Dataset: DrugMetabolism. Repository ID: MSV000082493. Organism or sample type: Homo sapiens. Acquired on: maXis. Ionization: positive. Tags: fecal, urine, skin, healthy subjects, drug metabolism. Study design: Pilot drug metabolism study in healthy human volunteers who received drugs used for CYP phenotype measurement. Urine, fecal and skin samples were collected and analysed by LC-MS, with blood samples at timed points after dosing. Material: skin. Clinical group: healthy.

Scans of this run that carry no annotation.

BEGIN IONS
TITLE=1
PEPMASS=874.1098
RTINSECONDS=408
99.077 1
117.087 1
186.124 1
273.187 1
302.207 1
447.295 1
505.341 1
621.425 1
679.461 1
737.500 2
871.125 11
871.629 9
872.122 6
874.103 100
END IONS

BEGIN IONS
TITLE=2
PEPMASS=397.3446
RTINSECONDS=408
133.099 93
145.097 52
145.110 52
159.104 52
173.129 59
177.154 62
223.106 55
227.182 53
233.139 52
275.274 81
337.012 52
369.189 52
371.258 52
395.360 100
END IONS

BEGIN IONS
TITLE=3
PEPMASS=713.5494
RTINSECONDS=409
89.051 7
115.073 11
158.894 7
174.074 7
186.123 6
232.117 11
307.257 6
392.308 7
654.534 6
709.998 7
711.363 9
711.562 22
711.649 6
713.552 100
END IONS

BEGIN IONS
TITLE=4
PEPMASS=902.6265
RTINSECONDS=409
175.133 11
229.107 14
235.132 10
323.158 13
346.228 13
601.715 12
873.611 11
899.122 13
899.638 13
900.135 11
900.283 13
900.646 25
901.126 14
902.622 100
END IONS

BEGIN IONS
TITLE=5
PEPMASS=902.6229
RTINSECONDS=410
292.829 7
304.094 6
389.262 5
401.269 5
447.310 5
505.339 5
795.523 6
808.904 5
856.359 5
896.504 5
899.654 11
900.137 9
900.641 13
902.621 100
END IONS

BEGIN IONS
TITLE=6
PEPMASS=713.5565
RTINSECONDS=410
95.081 11
177.114 9
210.027 11
294.119 9
359.081 9
397.380 9
442.994 10
679.461 13
708.450 9
710.802 16
711.374 9
711.518 12
711.577 17
713.553 100
END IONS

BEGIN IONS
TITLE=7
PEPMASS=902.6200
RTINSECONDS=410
115.071 5
175.015 4
186.126 4
291.202 4
302.209 5
302.711 4
621.426 4
679.455 4
735.472 4
899.626 8
899.958 5
900.141 9
900.650 9
902.619 100
END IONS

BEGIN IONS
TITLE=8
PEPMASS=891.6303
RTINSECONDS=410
101.092 37
117.084 63
175.126 43
215.146 36
244.168 32
273.185 55
299.061 45
331.227 34
355.070 90
371.098 47
387.229 31
887.610 85
888.100 100
888.614 58
END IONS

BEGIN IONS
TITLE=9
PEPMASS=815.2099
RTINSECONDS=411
239.097 35
285.008 28
299.063 39
344.920 19
355.069 100
356.064 32
356.092 19
359.025 21
415.028 26
429.089 22
438.297 19
447.296 17
504.102 17
813.609 19
END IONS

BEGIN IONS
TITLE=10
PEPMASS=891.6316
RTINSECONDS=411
99.076 29
175.132 32
186.123 47
215.143 40
233.174 36
244.164 50
273.183 34
302.203 47
355.072 64
371.101 48
679.460 33
887.602 98
888.105 100
888.597 72
END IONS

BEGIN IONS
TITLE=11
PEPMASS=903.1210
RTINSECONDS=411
101.087 2
157.120 3
186.119 4
273.174 2
337.107 2
447.279 3
898.647 3
899.645 4
899.961 5
900.089 2
900.141 10
900.632 3
901.617 34
903.121 100
END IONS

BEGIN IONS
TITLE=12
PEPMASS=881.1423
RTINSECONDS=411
101.091 45
115.073 84
117.088 45
137.104 54
157.119 36
166.125 39
175.133 100
204.149 65
217.101 37
233.172 92
262.198 49
291.216 70
349.256 43
541.394 32
END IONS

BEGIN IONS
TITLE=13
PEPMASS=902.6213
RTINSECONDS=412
99.077 2
157.120 2
185.114 2
206.136 2
360.256 2
447.291 2
563.375 2
621.421 2
738.526 2
899.154 3
899.651 5
900.142 10
900.650 10
902.620 100
END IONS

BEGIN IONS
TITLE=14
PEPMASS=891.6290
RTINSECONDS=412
117.086 23
175.130 24
186.123 20
215.142 21
244.167 23
273.187 33
447.298 16
505.339 19
563.374 18
621.412 20
679.463 16
887.601 62
888.105 100
888.602 57
END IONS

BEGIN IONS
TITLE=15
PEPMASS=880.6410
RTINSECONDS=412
87.039 35
99.075 24
101.092 27
115.071 45
117.088 96
166.126 48
175.132 100
204.153 49
217.103 33
233.173 92
262.195 35
291.216 43
425.311 24
523.380 28
END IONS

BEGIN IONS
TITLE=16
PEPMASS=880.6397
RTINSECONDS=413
99.077 40
108.081 36
115.070 22
117.087 69
137.104 31
157.121 31
159.135 27
166.126 75
175.132 100
204.154 52
233.175 78
262.196 40
291.215 54
349.260 41
END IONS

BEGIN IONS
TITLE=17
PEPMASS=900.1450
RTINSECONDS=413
166.128 20
175.131 25
185.113 14
215.148 20
302.212 17
445.276 14
447.299 13
563.371 20
679.454 18
680.464 26
795.559 18
853.587 18
892.134 20
900.146 100
END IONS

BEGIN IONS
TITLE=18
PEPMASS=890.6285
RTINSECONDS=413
99.076 25
117.087 39
175.131 33
215.145 38
233.170 34
244.163 34
273.185 36
302.204 31
360.249 27
447.299 27
887.596 100
888.100 93
888.606 33
889.097 35
END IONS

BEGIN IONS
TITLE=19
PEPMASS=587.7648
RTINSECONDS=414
87.038 16
99.076 20
101.093 27
108.082 81
115.070 34
117.087 100
137.104 36
157.121 18
166.124 20
175.131 62
233.176 56
291.216 21
558.022 17
586.042 30
END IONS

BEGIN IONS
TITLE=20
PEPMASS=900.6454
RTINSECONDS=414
157.096 20
175.130 19
186.124 22
233.173 27
273.191 25
389.253 19
505.341 24
506.343 21
621.419 29
737.500 19
738.510 31
898.666 30
899.137 30
900.640 100
END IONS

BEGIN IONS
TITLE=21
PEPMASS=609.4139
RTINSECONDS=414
117.086 12
137.105 14
186.121 11
213.784 9
249.063 9
261.131 14
328.174 8
350.202 9
365.149 9
409.269 10
444.785 8
529.405 13
607.555 8
609.414 100
END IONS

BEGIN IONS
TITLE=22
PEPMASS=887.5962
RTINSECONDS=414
115.072 20
117.087 39
157.117 27
175.131 52
186.123 37
215.145 23
233.174 28
244.170 23
273.187 48
302.207 21
447.297 26
737.500 26
885.623 21
887.599 100
END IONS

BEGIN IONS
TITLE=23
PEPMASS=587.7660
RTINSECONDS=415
87.039 17
99.076 28
108.082 100
115.071 26
117.087 95
137.105 45
166.123 17
175.130 61
233.174 49
291.219 16
310.232 10
483.353 12
558.020 11
586.043 16
END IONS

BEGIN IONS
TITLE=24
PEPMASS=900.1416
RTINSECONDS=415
99.076 34
117.087 33
157.118 36
175.126 41
186.121 37
389.252 44
447.290 54
505.341 43
563.392 49
621.420 78
737.497 67
853.588 42
854.582 36
900.143 100
END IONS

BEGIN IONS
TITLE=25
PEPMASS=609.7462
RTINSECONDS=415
115.069 7
117.087 8
213.116 7
233.109 9
244.165 11
249.067 7
307.099 8
373.286 8
386.225 8
447.295 8
529.411 7
530.402 8
602.449 8
609.747 100
END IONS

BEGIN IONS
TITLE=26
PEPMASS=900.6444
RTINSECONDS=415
117.086 18
186.124 10
215.142 12
244.166 8
389.248 10
447.301 13
505.339 18
563.380 11
621.417 10
679.462 15
680.460 20
737.510 16
795.542 17
900.644 100
END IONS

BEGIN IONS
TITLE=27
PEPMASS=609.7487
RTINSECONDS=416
99.074 4
117.087 7
174.070 4
175.130 5
193.773 5
232.112 4
233.110 5
247.833 7
263.120 4
290.158 5
389.252 6
447.303 5
505.355 5
609.745 100
END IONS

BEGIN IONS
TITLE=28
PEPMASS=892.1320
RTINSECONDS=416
117.087 53
157.120 43
175.131 53
186.122 54
215.144 80
244.165 97
273.186 100
302.208 74
331.228 46
447.295 40
563.377 53
621.418 42
679.456 40
888.101 47
END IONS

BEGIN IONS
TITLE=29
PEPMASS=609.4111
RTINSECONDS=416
99.077 7
117.088 9
174.070 5
213.120 10
213.783 6
247.825 8
261.135 9
262.133 7
319.161 6
328.181 6
349.203 6
358.201 11
529.408 6
609.412 100
END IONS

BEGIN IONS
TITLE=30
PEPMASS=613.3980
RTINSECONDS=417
83.081 10
249.061 9
365.149 9
377.247 8
539.268 8
563.369 9
609.748 72
610.084 100
610.237 9
610.414 86
610.752 28
611.323 9
611.481 22
613.401 54
END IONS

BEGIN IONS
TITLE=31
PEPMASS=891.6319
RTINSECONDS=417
117.086 48
175.132 41
186.122 71
215.144 87
233.174 40
244.166 79
273.186 100
302.207 62
331.229 49
447.294 38
621.416 44
679.462 38
737.503 44
888.105 45
END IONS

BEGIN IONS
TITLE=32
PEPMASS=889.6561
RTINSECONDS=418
117.087 73
175.131 62
186.123 67
215.145 87
244.165 100
273.187 97
389.253 49
447.294 61
505.334 78
563.378 61
621.417 57
679.458 64
737.498 56
887.605 50
END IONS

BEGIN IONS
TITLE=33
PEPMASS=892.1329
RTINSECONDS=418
101.090 47
117.087 84
175.130 76
186.122 90
215.144 70
244.166 100
273.186 96
302.209 68
331.226 59
389.258 51
447.293 49
563.379 52
621.420 52
679.460 60
END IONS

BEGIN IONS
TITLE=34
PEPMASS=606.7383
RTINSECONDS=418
117.087 43
186.122 54
193.772 100
203.093 46
209.032 39
227.206 35
228.202 36
290.157 60
319.183 40
328.182 52
356.191 36
365.135 41
389.253 72
415.744 35
END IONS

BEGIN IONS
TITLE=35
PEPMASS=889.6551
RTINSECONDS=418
117.088 75
157.120 52
175.131 73
186.122 96
215.144 74
244.164 79
273.188 91
302.209 100
331.226 54
447.294 90
505.339 71
563.376 70
621.419 65
679.463 78
END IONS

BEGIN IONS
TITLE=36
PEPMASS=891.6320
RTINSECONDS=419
115.072 37
117.087 59
157.119 46
175.131 60
186.123 71
215.144 68
233.173 49
244.166 56
273.187 100
302.208 70
331.226 42
360.249 43
389.259 38
737.500 43
END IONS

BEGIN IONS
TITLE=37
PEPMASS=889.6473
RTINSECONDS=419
117.087 84
175.130 73
215.143 91
233.175 53
244.165 83
273.189 92
302.209 73
447.297 96
505.336 57
563.377 79
621.418 70
679.461 100
737.500 65
795.544 76
END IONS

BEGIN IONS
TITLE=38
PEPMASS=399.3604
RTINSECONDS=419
83.081 15
105.030 10
109.063 14
109.082 11
157.099 12
181.073 11
199.071 36
286.228 12
326.988 16
327.988 16
348.001 11
352.685 11
358.000 16
399.365 100
END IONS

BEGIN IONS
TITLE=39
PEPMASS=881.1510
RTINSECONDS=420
99.076 18
108.082 34
115.071 33
117.088 72
137.104 20
157.120 32
166.127 28
175.132 99
195.148 21
204.152 20
233.174 100
262.198 39
291.215 42
349.255 24
END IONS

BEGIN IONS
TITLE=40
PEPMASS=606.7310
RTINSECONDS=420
117.091 74
175.133 67
186.127 60
193.775 80
203.091 98
207.790 51
227.202 58
233.171 70
261.128 100
290.154 52
365.138 63
415.248 69
439.205 64
604.506 69
END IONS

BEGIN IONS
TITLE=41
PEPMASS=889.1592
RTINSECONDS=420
101.092 32
117.087 44
175.130 56
186.121 52
215.144 47
244.166 65
273.186 100
302.208 59
331.229 44
447.296 32
563.380 36
621.421 55
679.462 38
737.502 44
END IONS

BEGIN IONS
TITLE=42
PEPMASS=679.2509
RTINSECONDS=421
203.035 2
263.057 2
283.258 2
337.106 52
338.108 15
365.136 100
365.239 3
366.139 20
367.167 2
453.232 2
475.334 2
559.008 2
668.014 2
677.431 2
END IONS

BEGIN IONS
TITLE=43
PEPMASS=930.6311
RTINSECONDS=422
156.089 27
227.804 17
244.169 16
291.163 22
463.326 21
496.358 24
771.013 17
853.576 16
908.499 17
919.596 16
928.097 23
928.156 26
928.198 17
930.636 100
END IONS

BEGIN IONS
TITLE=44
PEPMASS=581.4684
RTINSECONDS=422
139.003 43
302.175 43
384.377 49
395.384 58
411.361 85
423.999 62
437.273 58
438.286 54
480.050 63
505.919 46
578.667 100
579.340 48
579.503 95
579.680 45
END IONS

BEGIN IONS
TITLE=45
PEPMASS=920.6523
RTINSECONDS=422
87.040 13
115.072 31
186.123 14
302.208 16
331.228 14
360.252 22
371.249 13
621.424 17
679.469 14
793.524 16
916.620 40
917.123 100
917.628 41
918.133 25
END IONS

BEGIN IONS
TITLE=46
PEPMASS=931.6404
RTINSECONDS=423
101.092 4
206.134 7
313.198 5
383.271 6
397.127 4
561.356 5
561.485 4
563.377 7
928.153 8
928.664 7
929.144 11
929.216 4
929.667 10
931.641 100
END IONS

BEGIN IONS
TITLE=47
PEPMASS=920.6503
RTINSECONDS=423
117.089 33
175.129 23
233.175 20
244.166 22
273.188 43
302.208 24
331.231 29
360.251 22
505.333 23
795.545 21
916.622 100
917.120 100
917.625 70
918.127 22
END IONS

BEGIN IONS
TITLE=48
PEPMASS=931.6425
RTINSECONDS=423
99.076 4
175.133 3
233.174 3
272.175 3
505.352 2
737.500 3
795.539 4
796.453 2
854.578 4
928.156 5
928.654 6
929.164 8
929.661 5
931.639 100
END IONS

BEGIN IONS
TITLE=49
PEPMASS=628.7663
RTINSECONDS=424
115.071 32
115.968 15
143.102 15
144.042 17
155.075 26
175.068 27
244.165 27
244.984 15
261.132 21
430.353 15
496.318 23
583.703 16
625.505 100
626.508 72
END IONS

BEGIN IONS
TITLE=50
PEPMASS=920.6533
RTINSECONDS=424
117.087 30
157.119 20
175.131 35
186.123 24
215.144 32
243.160 20
244.168 23
331.229 19
679.464 21
737.494 22
916.621 78
917.118 100
917.616 53
918.126 22
END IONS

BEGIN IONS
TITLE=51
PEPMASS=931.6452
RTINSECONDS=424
87.040 3
117.083 4
157.118 3
371.234 3
447.291 3
563.379 3
621.433 3
679.465 3
853.563 3
854.576 3
928.675 3
929.167 10
929.665 9
931.643 100
END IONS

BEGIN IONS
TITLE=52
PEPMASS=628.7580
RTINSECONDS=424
115.069 16
155.078 24
213.122 10
262.227 9
337.110 14
358.204 12
380.240 11
445.272 9
473.794 10
554.362 19
625.492 24
626.055 10
626.521 14
628.756 100
END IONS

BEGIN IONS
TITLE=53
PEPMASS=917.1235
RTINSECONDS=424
117.088 24
157.118 17
175.132 28
244.166 19
389.249 18
503.325 20
505.342 19
563.377 19
737.517 17
795.542 19
853.585 18
914.138 16
914.646 29
917.122 100
END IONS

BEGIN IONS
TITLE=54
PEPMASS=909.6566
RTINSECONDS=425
99.075 56
101.092 41
108.082 46
115.073 47
117.092 51
137.106 40
157.121 36
166.130 38
175.130 100
224.169 31
233.174 100
262.195 42
291.213 39
407.296 33
END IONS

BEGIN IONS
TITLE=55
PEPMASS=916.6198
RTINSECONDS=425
101.094 25
117.088 31
175.131 26
186.130 22
244.164 23
273.183 18
302.210 20
331.232 23
505.345 17
621.418 20
679.466 26
737.494 25
914.141 17
916.620 100
END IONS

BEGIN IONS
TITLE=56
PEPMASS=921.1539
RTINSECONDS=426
117.088 79
157.122 31
175.131 75
186.122 44
215.143 71
233.175 54
244.169 47
273.187 57
302.208 50
505.339 35
916.618 39
917.121 100
917.621 67
918.128 33
END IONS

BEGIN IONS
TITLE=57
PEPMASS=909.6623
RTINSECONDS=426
87.041 52
99.076 54
108.081 41
115.072 36
117.087 100
157.120 46
166.125 36
175.132 94
195.148 34
204.153 67
233.174 100
262.197 49
291.215 36
425.306 34
END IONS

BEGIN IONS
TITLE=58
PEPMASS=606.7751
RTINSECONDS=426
87.040 25
99.077 31
108.081 67
115.072 28
117.089 100
137.103 57
166.124 51
175.131 82
176.139 38
195.146 20
233.174 82
291.218 24
425.310 20
603.488 25
END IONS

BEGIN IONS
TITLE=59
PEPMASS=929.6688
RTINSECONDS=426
157.101 35
233.170 25
302.196 23
447.298 30
506.341 22
563.377 30
621.413 38
679.463 38
737.488 39
795.543 30
853.576 34
926.640 23
928.148 35
929.668 100
END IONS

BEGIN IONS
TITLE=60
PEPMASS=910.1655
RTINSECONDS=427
87.039 25
101.091 33
108.083 33
115.070 33
117.088 88
137.104 38
157.121 39
166.126 43
175.131 87
195.146 30
204.152 33
233.175 100
262.197 44
291.215 78
END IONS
